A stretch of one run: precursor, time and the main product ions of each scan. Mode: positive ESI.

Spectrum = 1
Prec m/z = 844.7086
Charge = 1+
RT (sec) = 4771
      m/z    Height
 184.1061       100
 367.1572         7
 410.4890         4
 460.3003         4
 464.3290        16
 490.4584         9
 496.5486         4
 520.6013         5
 659.5983        13
 710.0941         4
 719.4156         7
 720.7632         7
 730.4865         4
 742.5104         4
 783.9005         5
 784.7644         8
 785.7211        19
 786.6757         9
 801.8860         3
 826.6989        33
 827.4099         4
 835.4958         3

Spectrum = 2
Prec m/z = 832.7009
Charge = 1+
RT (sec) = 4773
      m/z    Height
 184.0196       100
 184.9639        18
 186.0744         3
 355.1512        11
 410.2168         3
 479.3932         2
 561.5620         3
 574.6454         3
 575.5249         4
 594.5316         3
 623.4990         4
 647.7419         5
 674.8274         2
 712.3193         2
 716.5382         3
 772.5397         6
 773.5417         5
 774.9756         5
 786.7723         2
 788.1069         3
 814.6122        11
 815.5435        12

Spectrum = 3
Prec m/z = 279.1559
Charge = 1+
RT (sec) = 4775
      m/z    Height
  95.0843        36
 107.0841        13
 109.0998        25
 119.0840        13
 121.0996        19
 123.0788        13
 123.1152        16
 135.1149        19
 149.0213       100
 159.1147        14
 161.1309        14
 201.0439        31
 205.9706        25
 206.9710        19
 207.9720        22
 218.9055        26
 219.0366        59
 222.9733        21
 235.9991        14
 237.0001        14
 261.1582        20
 261.2173        24

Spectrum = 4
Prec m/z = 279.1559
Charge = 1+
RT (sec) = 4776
      m/z    Height
 109.0960         7
 149.1189        31
 151.1051        10
 161.1381        12
 167.0594        40
 181.2121         8
 191.0985        11
 193.8567         8
 205.0585        82
 207.1812        14
 211.0133        12
 215.2631        21
 219.1288        46
 221.1804         8
 223.1775        11
 231.9556         8
 233.1812        14
 235.2918        11
 237.2130        10
 251.2948        35
 261.2128       100
 262.1632        19

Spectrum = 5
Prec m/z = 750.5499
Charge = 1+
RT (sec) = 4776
      m/z    Height
  95.0850         1
 121.1003         1
 124.9978         2
 133.0844         1
 135.1148         1
 184.0706       100
 185.0740        21
 186.0749         7
 207.9653         1
 315.8951         1
 316.8986         2
 361.2682         2
 364.2579         2
 387.2838         7
 390.2710         1
 398.9888         9
 399.9905         7
 400.9914        19

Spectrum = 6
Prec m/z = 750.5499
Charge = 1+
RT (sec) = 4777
      m/z    Height
 184.0120        62
 185.0806        16
 186.0496        11
 361.3054        18
 364.3341        44
 387.4034        20
 390.4035        75
 392.4493         8
 466.4559        11
 507.6597         8
 578.8461         8
 609.6557        21
 661.7550         9
 668.4412         9
 690.3719        31
 691.2189        21
 691.9968        63
 693.0287        22
 706.4014        12
 707.5593        32
 732.4945       100
 733.5413        12

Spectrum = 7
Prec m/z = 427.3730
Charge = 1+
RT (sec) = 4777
      m/z    Height
  95.0841         4
  97.0634         3
 101.0584        78
 109.0995         4
 111.0426       100
 121.0278         5
 121.0990         5
 123.1156         3
 129.0529        52
 135.0786         4
 137.1040         4
 139.1094         9
 185.1144         6
 203.1255         5
 205.9644         5
 207.9604         4
 223.0912         4
 234.1087         5
 281.9054         5
 300.9492         5
 308.9192         3
 312.9190        13

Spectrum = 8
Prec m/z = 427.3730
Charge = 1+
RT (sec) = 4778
      m/z    Height
 111.0298         3
 128.9887        13
 141.1200         3
 185.0378         4
 203.1285         2
 251.3072         1
 269.1432       100
 287.1928        25
 297.2889         2
 315.1520        10
 324.3322         2
 342.9049         1
 353.1305         3
 367.0296        10
 368.1130         2
 369.1332         4
 370.0888         1
 381.3561         1
 385.1949         1
 391.2704         1
 409.2688        14
 410.1706        10

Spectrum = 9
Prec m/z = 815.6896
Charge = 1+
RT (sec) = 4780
      m/z    Height
 184.1061       100
 328.2805         8
 466.4601         9
 487.2679         8
 517.4738         9
 559.3542        19
 560.2999         6
 573.4562        17
 587.3710         9
 681.4783         6
 727.8160         6
 735.5765        14
 755.5850        21
 756.7280        15
 757.4723         7
 766.5488         7
 769.8026        15
 775.5380         7
 785.4133         9
 786.7213         8
 797.7655        40
 798.7927        40

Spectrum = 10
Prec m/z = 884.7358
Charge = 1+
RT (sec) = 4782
      m/z    Height
 184.0253       100
 185.0932         5
 478.3625         2
 504.6753         2
 510.4257         2
 592.6030         4
 599.8049         2
 602.4666         3
 626.6898         2
 698.1938         2
 699.4530         3
 701.7305         6
 782.5270         2
 797.9048         2
 824.5586         7
 825.6323         3
 826.6945         2
 841.5044         3
 848.8798         5
 866.4326         8
 867.5023        11
 875.7966         5

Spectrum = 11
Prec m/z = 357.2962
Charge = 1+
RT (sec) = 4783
      m/z    Height
  95.0840         7
 115.0374       100
 121.1001         8
 123.0792         6
 135.1147         6
 149.1296         5
 184.0683         7
 209.0749         6
 268.9935         6
 273.9727         9
 285.0043        13
 286.8918         6
 287.0029        45
 290.9238         5
 296.9151        10
 314.9219         8
 315.0063         8
 315.2105         7
 321.2152         5
 332.9328        18
 339.2327         9
 357.2921        16

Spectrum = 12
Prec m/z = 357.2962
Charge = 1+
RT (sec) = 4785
      m/z    Height
 115.0452        33
 133.0625        13
 225.2676         9
 227.1750        20
 239.1688         7
 245.1723       100
 245.8488         7
 253.1259        13
 265.2016         8
 268.0895         6
 269.0241        10
 283.3039         7
 296.9412        58
 299.1394         7
 300.0677        13
 311.1117        15
 315.1158        16
 321.3296        10
 329.2057        14
 339.2938        73
 340.2981        25
 347.7029        11

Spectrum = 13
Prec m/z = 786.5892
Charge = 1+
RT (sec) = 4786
      m/z    Height
 183.9543       100
 305.9391         3
 387.3727         2
 393.3203         2
 395.2474         3
 400.3506         6
 474.0279         3
 504.4381         2
 523.1128         2
 598.3762         3
 689.2880         2
 724.4087         2
 726.5668         9
 727.1848         3
 728.2222         4
 731.4950         2
 742.6975         5
 744.6798         3
 750.6392         8
 756.6127         4
 768.2240        18
 769.6542        13

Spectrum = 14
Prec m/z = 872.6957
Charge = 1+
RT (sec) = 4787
      m/z    Height
 184.0859       100
 185.0204         7
 464.3224         7
 465.4896         6
 492.5688        14
 534.3898         5
 573.7636        15
 575.5423         4
 599.6574        11
 616.6085         5
 680.4395         4
 687.7742        14
 753.4561         5
 774.8203         4
 787.4917        12
 812.4547        20
 813.7925        11
 826.6373         4
 828.5714         4
 854.1068         9
 854.8635        26
 855.8129        54

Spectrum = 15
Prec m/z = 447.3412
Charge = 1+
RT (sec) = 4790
      m/z    Height
  83.1149         2
 141.0434        56
 149.0300         4
 167.0123         3
 233.1372         2
 289.1045       100
 307.1690        38
 321.2267         2
 363.0991         3
 364.1399         2
 385.2000         3
 387.0820        10
 389.0616         8
 390.8606         2
 403.3379         2
 404.4652         4
 405.1979         6
 415.1886         2
 429.3849        18
 430.2731         6
 438.2780         2
 438.9823         2

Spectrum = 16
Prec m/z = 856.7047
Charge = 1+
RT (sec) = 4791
      m/z    Height
 183.9849       100
 588.5848         2
 592.4671         3
 600.6000         2
 616.5190         1
 673.6965         2
 796.3563         2
 797.2881         2
 797.9095         3
 798.9796         1
 813.5393         2
 838.3171         2
 839.1879         3

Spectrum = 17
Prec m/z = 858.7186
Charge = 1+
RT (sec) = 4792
      m/z    Height
 184.0069       100
 185.0768         4
 186.0120         2
 594.5940         4
 601.9115         1
 798.3311         1
 799.5667         2
 800.7618         2
 828.9662         2
 840.6553         6
 841.6229         8
 849.8107         2

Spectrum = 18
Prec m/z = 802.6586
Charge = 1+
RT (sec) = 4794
      m/z    Height
 184.0422       100
 185.0920         2
 250.0839         2
 404.3956         2
 411.4407         1
 480.4218         1
 506.4315         2
 556.5114         1
 573.5900         1
 600.6018         2
 618.1587         2
 630.6824         2
 708.3746         1
 740.9155         2
 742.7610         4
 743.7083         2
 744.6450         2
 757.4626         2
 760.7731         2
 766.8435         2
 784.7704         8
 785.6168         2

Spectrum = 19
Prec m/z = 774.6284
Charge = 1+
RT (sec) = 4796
      m/z    Height
 184.0906       100
 337.0980         1
 463.1099         1
 482.1984         1
 491.4384         1
 495.5826         2
 506.5735         1
 510.4485         2
 518.3680         1
 545.4413         2
 600.6051         1
 617.6342         1
 631.5442         2
 633.6941         4
 689.0255         4
 714.9156         6
 718.3984         2
 731.5546        12
 733.4962         2
 738.3121         3
 756.5597        10
 757.7070         3

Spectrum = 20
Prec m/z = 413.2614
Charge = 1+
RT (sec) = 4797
      m/z    Height
 129.0689         4
 255.1950        11
 269.2004        10
 273.1300         5
 283.1056         5
 287.0986         3
 301.0868       100
 317.0893         3
 325.2404         4
 339.2075         5
 340.1687         3
 351.3617         3
 353.1460        20
 354.0468         5
 355.0216        19
 355.8934         4
 357.1768         4
 367.3593         3
 371.0666        10
 377.3040         7
 395.2823        28
 396.1934         8

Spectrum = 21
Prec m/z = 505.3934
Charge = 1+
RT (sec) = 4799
      m/z    Height
 227.1405         7
 355.4336         5
 403.3799        11
 417.3368        10
 421.1854         7
 423.0438         5
 429.3682         5
 443.3109         9
 445.2368        20
 446.1547         7
 447.2842        19
 452.2731         8
 460.3184         5
 462.0605         7
 463.2518         8
 464.2471         5
 469.6645        16
 487.4305       100
 488.3763        53
 489.2796        12
 496.7652        41
 497.4835        10

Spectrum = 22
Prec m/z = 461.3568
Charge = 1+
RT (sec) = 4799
      m/z    Height
  95.0842         8
  97.8783         5
 100.1106         6
 109.0987         6
 123.1156         7
 137.9985        23
 149.0212        53
 161.9975         6
 179.0244        31
 206.9808         7
 207.9677         6
 222.9733       100
 223.9757        21
 224.9752        17
 229.8484         5
 251.1967         7
 257.7880         4
 373.7761         5
 381.9216         5
 403.2248        11
 457.1694         5
 459.1823        26

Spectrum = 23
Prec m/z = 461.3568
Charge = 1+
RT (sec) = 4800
      m/z    Height
 141.1010        25
 155.1554        13
 272.1935         6
 289.1170        29
 303.0836        28
 307.2487         9
 363.1006         7
 378.8496         8
 380.9508         9
 401.1503        51
 403.1851       100
 404.6617         7
 411.2132         6
 414.8127         7
 416.2933         9
 417.2442        12
 419.3882        15
 420.1811         6
 425.2617         8
 443.2802        66
 444.2481        51
 459.1367        11

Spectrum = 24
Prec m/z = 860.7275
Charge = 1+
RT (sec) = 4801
      m/z    Height
 184.0014       100
 184.9805        27
 186.0432         5
 341.3919         7
 478.5204         7
 504.4393         9
 517.0012         5
 604.4509        12
 633.8851         6
 702.5912         7
 719.7731         8
 775.3361         6
 786.4534         5
 801.6813        24
 802.5867        11
 816.3071         6
 824.8301        18
 838.9297        11
 842.0626         9
 842.9802        40
 843.9443        20
 852.6377         5

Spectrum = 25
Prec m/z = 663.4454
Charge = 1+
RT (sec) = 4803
      m/z    Height
 439.1970        13
 495.2589       100
 551.3201        71
 607.3819        18
 663.4467         2

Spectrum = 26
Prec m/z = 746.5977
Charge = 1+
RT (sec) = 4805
      m/z    Height
 184.0555       100
 184.9470         3
 478.3645         1
 482.4662         1
 547.4496        11
 603.5041         1
 605.6371        42
 606.3882         3
 650.5037         1
 661.0912         1
 671.9412         1
 685.7551         2
 686.6810         2
 688.0413         3
 688.8982         1
 701.4106         1
 702.2498         1
 703.5725         7
 711.6819         1
 727.8728         6
 728.7970         8
 729.5929        11

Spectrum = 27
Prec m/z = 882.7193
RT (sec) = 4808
      m/z    Height
 184.0370        81
 185.0249         3
 478.4226         4
 504.3886         5
 599.5328        19
 600.4023        10
 614.5848         6
 616.5491        12
 625.6661         3
 626.5580         5
 642.7844         3
 697.2760         4
 699.8639         4
 741.8058         4
 795.6855         3
 797.7468        10
 822.6194        23
 823.7234       100
 824.5680         9
 836.3529         4
 864.8042        20
 865.7343        10

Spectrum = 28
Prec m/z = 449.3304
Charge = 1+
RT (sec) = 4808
      m/z    Height
 141.1507         9
 142.1398         8
 178.8831        14
 290.1433        19
 291.1944        16
 309.2741         7
 337.2367        10
 344.2680         8
 363.8256         6
 387.2784         7
 389.2382        44
 391.1704        66
 392.2448        11
 403.3052        11
 405.3753        16
 406.2844        10
 407.2306        22
 408.4069         8
 413.3611        11
 431.3592        91
 432.3245        25
 449.3315       100

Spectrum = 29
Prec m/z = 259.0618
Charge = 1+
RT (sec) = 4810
      m/z    Height
  72.0842        11
  90.1064        16
 130.9868        11
 141.0348         7
 143.1266        12
 159.0242        17
 165.0172        16
 173.2162         7
 177.1017        12
 183.0552         7
 185.2200        19
 186.0324         7
 198.9643        43
 213.2659         8
 215.1112        11
 217.0599        52
 227.0703         8
 230.1916         8
 231.0469        11
 240.2155        14
 241.2051       100
 242.1090        30

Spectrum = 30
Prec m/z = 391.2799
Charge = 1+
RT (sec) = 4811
      m/z    Height
  71.0797         7
 113.0723        28
 149.0052        83
 167.0570        17
 261.1632        20
 279.1091       100
 279.8876         2
 331.1124         3
 333.1913         2
 355.1879         1
 373.2372         7
 374.1445         2

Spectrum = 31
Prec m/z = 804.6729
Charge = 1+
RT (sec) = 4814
      m/z    Height
 184.0159       100
 185.0423         2
 365.2242         4
 483.3777         3
 566.5095         5
 591.3773         3
 619.6104         3
 621.6421         5
 644.0098         3
 663.8193         3
 694.4814         2
 705.8153         3
 730.6213         3
 744.4563         6
 745.3032         4
 760.4706         4
 761.6478         2
 768.8469         4
 783.6509         3
 786.8385        14
 787.6610         9
 795.9700         4

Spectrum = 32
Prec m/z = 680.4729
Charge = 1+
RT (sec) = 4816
      m/z    Height
 299.0627         4
 390.3365         6
 424.3521         5
 486.3134         5
 535.3157         4
 568.4649        11
 595.5161         8
 606.3533         7
 608.5665         8
 617.7468         5
 620.3233        15
 621.3937         5
 622.0637        23
 623.5441         5
 624.4843        37
 636.2865         9
 637.1041         5
 644.1828         6
 645.4897         9
 649.8149         9
 662.5275       100
 663.4717        64

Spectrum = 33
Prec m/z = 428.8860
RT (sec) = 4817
      m/z    Height
  98.9738         1
 208.8526        12
 269.2490         4
 270.2651         3
 288.2360         1
 309.3427         1
 318.8885       100
 340.9695        11
 368.2725         2
 369.0869         2
 370.3023         2
 371.1840         2
 383.2197         2
 387.1332         1
 410.2361         7
 411.3163         4

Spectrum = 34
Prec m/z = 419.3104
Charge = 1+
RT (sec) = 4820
      m/z    Height
  97.0997         6
 109.0997        10
 117.0693         5
 119.0311         4
 123.0790         7
 123.1152         5
 135.0784        24
 149.0213       100
 171.1184         4
 207.9684         5
 224.9721         6
 264.9851         5
 292.6929         5
 305.8256         4
 318.9618         9
 359.0442         7
 360.8338        30
 361.0132         4
 361.1684         8
 375.1307         4
 401.3214         4
 416.6935         4

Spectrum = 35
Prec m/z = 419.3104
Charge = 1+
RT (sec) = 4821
      m/z    Height
 127.0154        62
 148.9597        20
 167.0915         3
 223.1897         2
 261.1233         2
 275.0819       100
 279.1896         2
 289.2378         3
 293.1026        39
 321.2118         3
 325.2320         2
 359.0240        13
 360.1560         5
 361.1418         6
 362.2683         2
 373.2081         4
 374.9818         3
 377.0549         3
 387.2434         2
 401.3009        37
 402.2285        14
 410.6914         5

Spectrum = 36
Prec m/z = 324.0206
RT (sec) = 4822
      m/z    Height
 155.1846         3
 180.0286         1
 194.0444         1
 233.1420         1
 236.0622         1
 249.2416         1
 250.2371         3
 263.9556       100
 264.9175        48
 266.1563         6
 267.1270         1
 278.1221         1
 280.1848         3
 288.2397         3
 292.6903         1
 296.3221         2
 305.2750         9
 306.2419        12
 307.2149         4

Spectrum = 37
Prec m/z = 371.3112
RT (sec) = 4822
      m/z    Height
  99.0793         4
 101.0585        36
 104.9916         5
 106.0851         9
 109.1005         6
 111.0427        73
 116.9665        25
 129.0530        68
 133.0843        21
 147.0631        10
 177.1068         5
 195.0334       100
 266.9957        14
 268.2604        13
 268.9447        10
 285.0063        54
 285.9034        21
 310.2774         4
 328.8964         7
 353.2473         6
 353.2882         5
 355.0646        25

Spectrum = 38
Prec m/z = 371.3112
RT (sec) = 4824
      m/z    Height
 111.0946         5
 128.9763        25
 146.9806        24
 227.1471         2
 241.0925        34
 259.1305       100
 265.1124         2
 268.2332         2
 283.2527         2
 297.0986         2
 311.0159        12
 312.2443         2
 313.0735         3
 314.0692         3
 329.0438         6
 330.0359         2
 335.1898         2
 339.2139         2
 353.1743        23
 354.1027        10
 355.0536        88
 362.3457         7

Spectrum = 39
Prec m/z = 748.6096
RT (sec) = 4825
      m/z    Height
 183.9672       100
 185.0880         8
 186.0345         2
 364.2893        16
 385.2465         5
 390.4771         3
 492.8661         2
 548.3789         2
 563.6555         6
 607.5851         8
 664.0878         2
 685.0117         2
 688.1497         7
 690.2070         8
 690.8774         2
 703.6790         3
 705.4639         4
 712.7784         3
 716.6500         2
 730.2986        23
 731.5264        14
 739.6498         7

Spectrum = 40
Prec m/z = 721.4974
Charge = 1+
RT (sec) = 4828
      m/z    Height
 184.0259       100
 185.0491        21
 303.2074         5
 476.3251         6
 483.4059         6
 504.3496         5
 547.3193         7
 580.4721        11
 581.5453         6
 645.5894         5
 660.6342         5
 661.3159        26
 662.3809        11
 663.1400        24
 671.2867         5
 677.0389        14
 685.3744        18
 702.7412         9
 703.5389        25
 704.4849        14
 712.1648        11
 713.4032         8

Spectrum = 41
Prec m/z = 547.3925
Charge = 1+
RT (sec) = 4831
      m/z    Height
 193.0304         4
 305.1135       100
 311.3669         1
 323.1981        25
 417.3216         7
 434.2846         4
 435.2862        60
 435.9008         2
 459.4730         3
 487.2805         9
 488.2056         2
 489.1844         8
 489.9740         2
 511.3180         3
 512.3121         2
 517.6865         2
 528.5095         2
 529.5128        26
 530.4026        38
 531.1105         3
 538.3078         3
 539.1977         2

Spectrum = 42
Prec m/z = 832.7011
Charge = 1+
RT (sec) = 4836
      m/z    Height
 183.9651       100
 185.1236         4
 185.9567         2
 335.2581         2
 341.3149         2
 355.0738         9
 383.3316         3
 503.0258         2
 577.0159         2
 590.4311         4
 594.5269         2
 705.1598         4
 745.4653         3
 771.2052         2
 772.5161         4
 773.5244         8
 783.7999         2
 788.3329         3
 798.5833         2
 801.1436         2
 814.2417        15
 815.4083         5

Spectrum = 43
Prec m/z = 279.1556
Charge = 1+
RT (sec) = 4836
      m/z    Height
  95.0845        52
 107.0841        15
 109.0998        20
 121.0993        27
 135.1152        15
 137.0947        18
 149.0213       100
 161.1311        14
 182.9898        19
 201.0434        49
 205.9691        29
 206.9711        19
 207.9727        30
 218.9055        31
 219.0365        69
 221.0045        20
 222.9729        27
 223.9733        17
 236.9990        19
 243.2076        15
 261.1626        21
 261.2148        20

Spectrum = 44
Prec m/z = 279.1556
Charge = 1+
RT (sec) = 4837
      m/z    Height
  97.1029         7
 141.0826         7
 149.0110        20
 151.1457         5
 151.9926         4
 153.1002         7
 165.1110         7
 167.1408        24
 181.1895         5
 187.0892        12
 195.1630         5
 205.0126        74
 209.1221         7
 219.0718        36
 221.0950        10
 223.1626         9
 233.0761        29
 235.1863         5
 237.1302        13
 243.2519         9
 261.1068       100
 262.2278        26

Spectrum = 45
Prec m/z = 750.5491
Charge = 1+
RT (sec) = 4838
      m/z    Height
  95.0837         2
 109.0994         1
 119.0833         1
 124.9978         2
 131.0838         1
 146.9789         1
 184.0706       100
 185.0740        20
 186.0753         6
 205.9617         2
 207.9633         1
 314.8968         1
 315.8967         2
 316.8995         2
 361.2670         3
 387.2833         5
 390.2715         2
 398.9887         9
 399.9907         9
 400.9913        18
 743.7086         1

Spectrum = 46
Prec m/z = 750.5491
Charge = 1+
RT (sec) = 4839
      m/z    Height
 183.9778        61
 185.0669        18
 361.3064        18
 364.1712        44
 387.3820        24
 390.3641        65
 423.1706        11
 576.4833         9
 580.3634         8
 594.6619         9
 609.5837        15
 663.7684         9
 690.3099        34
 691.1681        14
 692.1361        88
 692.9338        21
 707.7646        21
 714.6829        13
 732.3755        79
 733.2887        24
 734.5608        10
 750.5436       100

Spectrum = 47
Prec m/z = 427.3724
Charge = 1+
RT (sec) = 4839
      m/z    Height
  95.0846         7
 101.0585        70
 109.0993         5
 111.0426       100
 121.0265         5
 121.0994         3
 129.0530        53
 135.0784         3
 139.1102         6
 147.0618         4
 182.9886         3
 184.9877         3
 185.1156         5
 234.1100         5
 237.1058         3
 281.9069         4
 295.1439         3
 312.9183        11
 330.9554         3
 334.0794         3
 345.8524         2
 357.0165         2

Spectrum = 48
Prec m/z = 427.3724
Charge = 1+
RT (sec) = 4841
      m/z    Height
 111.0371         3
 128.9414        12
 141.0632         2
 185.0762         4
 203.0962         2
 251.2650         2
 268.0049         2
 269.1415       100
 287.2212        26
 297.0733         4
 315.1801         7
 324.3268         2
 333.8803         1
 366.9832        12
 368.0650         1
 369.0939         4
 384.6720         1
 385.3034         1
 391.2691         3
 409.2963        16
 410.1712         8
 410.9985         1

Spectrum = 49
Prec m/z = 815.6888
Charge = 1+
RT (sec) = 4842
      m/z    Height
 184.0095       100
 185.1139        12
 337.8010         7
 423.6500        15
 489.3641         8
 519.5562         8
 546.0697        11
 559.0070        16
 559.7328        11
 560.5165         9
 587.4426        12
 731.2766         9
 749.4406         9
 755.6447        23
 756.7340         9
 757.4509        10
 781.0734        14
 783.4839         9
 793.8168        11
 797.6996        69
 798.6188        29
 806.7449        20

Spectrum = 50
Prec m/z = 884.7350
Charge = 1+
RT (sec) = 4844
      m/z    Height
 183.9794       100
 184.9082         5
 186.1328         1
 504.5780         4
 507.7761         2
 592.7074         4
 599.5636         3
 601.8761         1
 776.7120         1
 780.5114         2
 788.3835         2
 797.0255         2
 799.7870         2
 824.6260         7
 825.7894         6
 827.1293         5
 842.9548         3
 843.9642         1
 857.1935         2
 866.2623         4
 867.3723        12
 868.1698         1

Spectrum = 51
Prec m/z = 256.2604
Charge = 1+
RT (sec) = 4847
      m/z    Height
  98.0868         9
 125.1129         4
 137.1252         9
 139.0473         4
 156.1492        10
 157.0979         4
 169.1257         4
 171.1522        12
 172.1839         8
 192.1999         7
 195.0985         5
 196.1918        58
 197.1906        18
 200.2563         9
 206.1873         4
 212.1609        11
 213.1357        21
 214.1092        26
 220.1412        18
 221.2635        20
 227.2271         4
 239.2130       100

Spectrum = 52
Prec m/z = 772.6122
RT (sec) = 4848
      m/z    Height
 183.9949       100
 185.1519         7
 322.9282         5
 492.2604         4
 504.3893         8
 508.3619        11
 510.2976         7
 532.6048         5
 653.4584         5
 675.7687         5
 687.4321         4
 712.6807         7
 713.6212        12
 715.2527         8
 728.4500        12
 729.6045        26
 730.8418         8
 738.7633         7
 742.0190         4
 754.6633        19
 755.4380        17
 758.2651         4

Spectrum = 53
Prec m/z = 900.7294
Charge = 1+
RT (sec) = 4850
      m/z    Height
 184.0500        95
 492.4172        29
 599.6465        10
 601.6422        64
 602.7139        16
 603.5809        50
 636.6915        22
 643.6865        12
 675.5413         9
 782.6208        15
 796.7319        11
 797.7921         9
 812.8394        10
 823.7136         9
 840.4199        20
 841.7876        62
 863.7166        15
 872.9774         8
 882.1466        13
 882.8173        96
 883.8324       100
 884.9116        11

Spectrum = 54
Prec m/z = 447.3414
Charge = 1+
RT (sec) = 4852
      m/z    Height
 141.0699        65
 149.0533         6
 275.1759         3
 289.0956       100
 307.2035        32
 329.2688         1
 335.3485         1
 387.2688         4
 388.9688         7
 391.2470         1
 401.2422         2
 404.2432         2
 405.2754         4
 411.4662         2
 415.3188         2
 417.7021         2
 420.1650         1
 428.7797         3
 429.4090        16
 430.2890         5
 437.8442         1
 438.8531         2

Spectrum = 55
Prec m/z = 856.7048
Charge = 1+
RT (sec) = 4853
      m/z    Height
 184.0030       100
 588.5660         2
 592.3896         3
 600.9963         1
 616.5385         1
 715.7642         2
 769.6121         2
 796.6449         4
 797.5817         6
 798.4418         2
 799.2026         2
 822.0995         1
 838.6492         5
 839.5598         3

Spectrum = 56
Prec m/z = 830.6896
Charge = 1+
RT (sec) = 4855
      m/z    Height
 183.9611       100
 185.0666         2
 504.4225         1
 574.0057         1
 574.9891         3
 590.4957         2
 592.6202         1
 647.8192         2
 747.2444         1
 748.5488         2
 756.3539         1
 767.4994         2
 768.7496         2
 770.4333         1
 771.7284         2
 786.3231         1
 787.7273         1
 795.6686         1
 799.2316         2
 812.6057         7
 813.7188         2

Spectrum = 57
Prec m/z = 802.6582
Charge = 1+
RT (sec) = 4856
      m/z    Height
 184.0577       100
 397.4486         2
 418.3576         2
 499.4459         2
 538.2526         2
 564.7733         2
 574.7244         2
 619.8648         2
 628.8383         1
 646.4803         2
 729.6656         1
 742.6528         1
 743.6130         3
 745.1418         2
 759.7887         3
 760.8353         3
 770.1647         3
 781.7957         3
 784.6815        14
 785.4717         5
 787.0551         2
 791.1838         1

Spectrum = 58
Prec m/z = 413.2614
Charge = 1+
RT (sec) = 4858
      m/z    Height
 129.1133         6
 171.0299         8
 188.9207         4
 223.1029         3
 255.1724         7
 269.2093        11
 280.9574         3
 301.0995       100
 313.2474        12
 315.0680         3
 353.0545        17
 354.3200         5
 355.1499        19
 366.3667         3
 367.1913         3
 369.3896         3
 371.1523        14
 377.0754         6
 394.7706        14
 395.4009        39
 396.3776         9
 404.3029         3

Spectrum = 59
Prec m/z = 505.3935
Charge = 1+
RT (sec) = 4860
      m/z    Height
 178.9904         7
 221.0287         7
 281.0823        10
 351.3224         4
 365.3767         4
 388.2196         5
 392.3521         5
 393.2929         5
 411.3683         5
 417.4043         6
 420.4333         4
 445.2261        36
 446.2496        16
 447.3085        26
 461.3212         9
 463.4342         5
 470.3879         7
 475.3224         8
 478.4200         6
 487.4229       100
 488.4271        38
 496.7493        42

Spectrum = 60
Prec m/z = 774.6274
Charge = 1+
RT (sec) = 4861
      m/z    Height
 183.9997       100
 185.0244         2
 492.4024         3
 507.4467         2
 511.3198         2
 532.5039         1
 564.7112         1
 575.6201         2
 600.5326         2
 605.4437         2
 651.7923         2
 700.5275         1
 714.6439         4
 715.6880         2
 716.5659         2
 729.3217         2
 731.6515         7
 740.7640         2
 751.1298         2
 756.7223        11
 757.7738         6
 774.6254        56

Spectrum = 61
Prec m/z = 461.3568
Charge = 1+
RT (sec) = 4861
      m/z    Height
  95.0841        10
  97.1001         5
 109.1000         7
 111.1147         8
 121.0994         6
 123.0787         6
 137.9984        23
 149.0213        47
 161.9978        11
 167.8434         5
 179.0238        35
 198.1424         6
 222.9734       100
 223.9748        30
 224.9761        24
 267.1079         5
 314.3132         6
 371.1674         5
 403.2268        13
 412.1543         6
 443.2770         7
 459.1772        28

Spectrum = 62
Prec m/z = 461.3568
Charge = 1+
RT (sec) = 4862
      m/z    Height
 289.2250        52
 303.2059        30
 307.2509        25
 321.2867        15
 359.3491         9
 387.3754         9
 400.1213         9
 401.1479        45
 403.2976        87
 404.3518        13
 405.2643        17
 415.3808        18
 417.2425        10
 418.0222         7
 419.0576        13
 425.3033        12
 429.2913         8
 442.8099        18
 443.4515       100
 444.3470        36
 452.4377        30
 459.3515        10

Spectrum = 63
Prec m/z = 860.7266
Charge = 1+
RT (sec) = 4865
      m/z    Height
 184.0696       100
 184.9956        24
 186.0407        13
 385.3588        11
 566.4349         8
 575.4735        11
 589.8701        10
 593.5612         7
 600.4457         7
 604.3898         7
 719.7448        10
 773.5750        11
 775.9222         8
 801.6583        10
 802.5626        12
 817.8794         7
 824.4980         7
 825.9430         6
 842.1477        14
 842.8662        23
 843.6533        50
 851.7050        21

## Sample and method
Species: Homo sapiens
MS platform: LTQ Orbitrap Velos
Preparation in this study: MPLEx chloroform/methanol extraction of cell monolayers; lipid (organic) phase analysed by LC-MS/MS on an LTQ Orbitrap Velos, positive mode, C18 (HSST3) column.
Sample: strain: Calu-3; material: cultured lung cells, lipid extract; method: lipidomics LC-MS/MS, positive mode, C18 column, LTQ Orbitrap Velos; treatment: pandemic H1N1 influenza virus (Cal04); time: 0 h; extract: MPLEx chloroform/methanol, organic phase (lipids)
Data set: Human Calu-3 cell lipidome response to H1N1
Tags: omics, lipidomics, H7N9
